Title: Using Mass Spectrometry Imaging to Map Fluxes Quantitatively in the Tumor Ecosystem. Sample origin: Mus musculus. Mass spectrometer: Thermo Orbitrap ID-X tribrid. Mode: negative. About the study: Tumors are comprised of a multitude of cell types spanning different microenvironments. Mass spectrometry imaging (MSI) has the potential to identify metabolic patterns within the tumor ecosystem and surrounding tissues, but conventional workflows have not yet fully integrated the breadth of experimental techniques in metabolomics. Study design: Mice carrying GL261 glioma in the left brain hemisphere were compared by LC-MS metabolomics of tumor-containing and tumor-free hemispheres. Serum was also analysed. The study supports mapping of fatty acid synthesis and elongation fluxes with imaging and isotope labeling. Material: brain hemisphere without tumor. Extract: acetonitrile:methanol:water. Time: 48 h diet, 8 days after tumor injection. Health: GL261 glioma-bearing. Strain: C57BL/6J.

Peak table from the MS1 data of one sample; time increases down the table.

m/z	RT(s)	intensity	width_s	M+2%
272.923	336	2.2e3	16	-
72.993	336	1.8e3	14	-
94.001	336	1.8e3	41	-
113.036	336	1.8e3	31	-
174.333	336	1.8e3	16	-
126.905	337	2.6e4	24	-
132.868	337	1.8e4	18	-
187.092	337	1.7e4	13	-
89.024	337	1.4e4	30	-
119.017	337	9.0e3	14	-
134.866	337	7.0e3	14	-
88.040	337	6.9e3	14	-
379.059	337	6.6e3	14	-
136.863	337	5.1e3	16	-
373.071	337	3.8e3	20	-
175.042	337	3.8e3	14	-
244.041	337	3.7e3	20	-
161.046	337	3.1e3	14	-
389.012	337	2.9e3	13	-
571.054	337	2.6e3	13	-
175.008	337	2.5e3	11	-
378.052	337	2.5e3	13	-
162.982	337	2.4e3	66	-
87.045	337	2.3e3	50	-
90.010	337	1.9e3	9	-
156.946	339	7.6e3	21	-
434.955	339	4.9e3	9	-
101.061	339	2.4e3	22	-
99.926	339	2.4e3	11	-
130.023	339	2.3e3	33	-
391.084	339	2.3e3	15	-
93.019	341	4.0e3	19	-
376.049	341	2.1e3	14	-
356.976	343	7.6e3	24	-
194.906	343	6.4e3	9	-
75.009	343	4.5e3	13	-
87.004	343	3.8e3	60	-
274.950	343	2.1e3	24	-
253.093	343	1.9e3	17	-
116.928	345	3.2e4	6	-
91.021	345	2.3e4	15	-
135.030	345	5.6e3	15	-
572.082	345	2.5e3	11	-
93.009	345	2.3e3	31	-
577.097	345	2.3e3	11	-
330.980	345	2.3e3	30	-
355.980	345	2.1e3	22	-
200.068	345	2.1e3	15	-
352.962	345	1.7e3	9	-
155.947	347	6.4e3	8	-
157.014	347	4.0e3	11	-
181.072	347	3.5e3	20	-
236.005	347	2.4e3	13	-
194.906	349	3.4e4	8	-
254.016	349	2.2e4	13	-
159.030	349	1.3e4	8	-
91.031	349	1.2e4	11	-
336.898	349	8.5e3	11	-
83.025	349	8.3e3	21	-
100.986	349	6.8e3	11	-
173.957	349	6.3e3	10	-
174.955	349	5.0e3	10	-
121.029	349	4.0e3	29	-
176.929	349	3.9e3	10	-
134.036	349	3.1e3	11	-
234.932	349	2.7e3	8	-
134.973	349	2.4e3	10	-
414.876	349	2.3e3	10	-
136.052	349	2.3e3	11	-
474.843	349	2.0e3	11	-
148.040	349	2.0e3	10	-
122.968	349	1.8e3	10	-
358.880	349	1.8e3	8	-
95.980	350	2.7e4	13	-
93.001	350	2.6e4	21	-
232.925	350	1.7e4	10	-
194.940	350	1.0e4	11	-
174.957	350	9.0e3	13	-
292.892	350	5.8e3	10	-
156.944	350	5.2e3	10	-
310.902	350	4.8e3	10	-
276.932	350	4.8e3	13	-
98.025	350	4.6e3	69	-
198.954	350	4.6e3	11	-
313.931	350	3.7e3	8	-
131.035	350	3.7e3	17	-
144.975	350	3.6e3	19	-
247.104	350	3.4e3	11	-
166.957	350	3.3e3	10	-
116.072	350	2.7e3	8	-
258.921	350	2.5e3	11	-
364.985	350	2.5e3	10	-
382.996	350	2.4e3	8	-
236.953	350	2.4e3	8	-
233.924	350	2.3e3	8	-
105.038	350	2.1e3	15	-
210.034	350	1.8e3	17	-
235.954	352	2.6e4	10	-
112.052	352	1.8e4	33	-
78.958	352	1.2e4	10	-
201.071	352	1.2e4	11	-
99.926	352	1.1e4	15	-
195.051	352	7.4e3	19	-
272.884	352	6.7e3	11	-
195.906	352	6.5e3	10	-
117.929	352	5.4e3	15	-
146.046	352	3.3e3	11	-
388.131	352	3.0e3	10	-
310.100	352	3.0e3	10	-
87.004	352	2.6e3	17	-
80.975	352	2.5e3	23	-
199.025	352	2.3e3	19	-
247.032	352	2.0e3	8	-
198.061	352	1.8e3	10	-
273.883	352	1.8e3	8	-
297.973	354	2.6e4	8	-
79.957	354	1.8e4	8	-
266.940	354	1.0e4	8	-
383.114	354	6.4e3	11	-
188.962	354	5.3e3	8	-
257.982	354	3.9e3	6	-
335.095	354	3.8e3	16	-
217.035	354	3.4e3	17	-
115.040	354	2.9e3	13	-
231.099	354	2.4e3	8	-
300.040	354	2.2e3	8	-
201.040	354	1.9e3	15	-
271.004	356	2.4e4	18	-
147.028	356	5.5e3	6	-
282.945	358	2.6e3	7	-
106.981	360	1.6e4	7	-
118.050	360	8.7e3	7	-
196.895	360	7.3e3	7	-
81.961	360	4.4e3	5	-
222.978	360	4.3e3	9	-
736.063	360	2.8e3	9	-
79.959	362	2.6e4	10	-
124.012	362	1.9e4	7	-
124.015	362	8.8e3	14	-
458.046	362	5.1e3	7	-
204.078	362	5.1e3	7	-
80.964	362	4.0e3	18	-
93.973	362	4.0e3	7	-
121.041	362	3.6e3	12	-
254.034	362	2.5e3	14	-
354.083	363	3.5e4	10	7
721.103	363	2.3e4	9	20
474.082	363	1.9e4	9	-
596.081	363	1.9e4	7	-
475.085	363	1.9e4	9	-
236.000	363	1.6e4	9	-
80.964	363	1.5e4	7	-
749.085	363	1.4e4	10	-
601.105	363	1.2e4	9	-
81.952	363	1.2e4	10	-
726.120	363	1.1e4	7	-
80.957	363	9.7e3	12	-
479.099	363	9.6e3	7	-
458.049	363	9.1e3	10	-
250.021	363	7.6e3	10	-
611.047	363	7.4e3	7	-
210.911	363	5.8e3	13	-
736.053	363	5.1e3	9	-
204.079	363	4.0e3	9	-
86.514	363	3.8e3	10	-
374.037	363	3.5e3	9	-
361.015	363	3.2e3	9	-
123.595	363	3.1e3	7	-
368.037	363	2.1e3	10	-
106.981	365	3.1e4	9	-
125.004	365	2.1e4	10	-
596.088	365	2.0e4	9	-
624.060	365	1.8e4	9	-
472.072	365	1.8e4	16	-
171.006	365	1.7e4	7	-
351.062	365	1.2e4	9	-
846.120	365	1.0e4	5	-
124.014	365	1.0e4	12	-
167.997	365	9.0e3	10	-
149.987	365	7.9e3	10	-
474.078	365	7.6e3	14	-
874.101	365	7.0e3	7	-
693.123	365	6.7e3	7	-
626.065	365	6.5e3	9	-
78.967	365	4.8e3	9	-
124.016	365	4.7e3	12	-
123.973	365	4.7e3	12	-
96.969	365	4.5e3	10	-
93.019	365	4.0e3	12	-
124.025	365	2.1e3	9	-
174.016	367	2.9e4	7	-
80.965	367	2.3e4	14	-
249.016	367	1.8e4	9	-
123.902	367	9.8e3	7	-
134.047	367	9.5e3	14	-
110.983	367	9.2e3	9	-
631.142	367	8.1e3	7	-
77.970	367	7.4e3	15	-
124.040	367	5.4e3	14	-
124.001	367	4.8e3	10	-
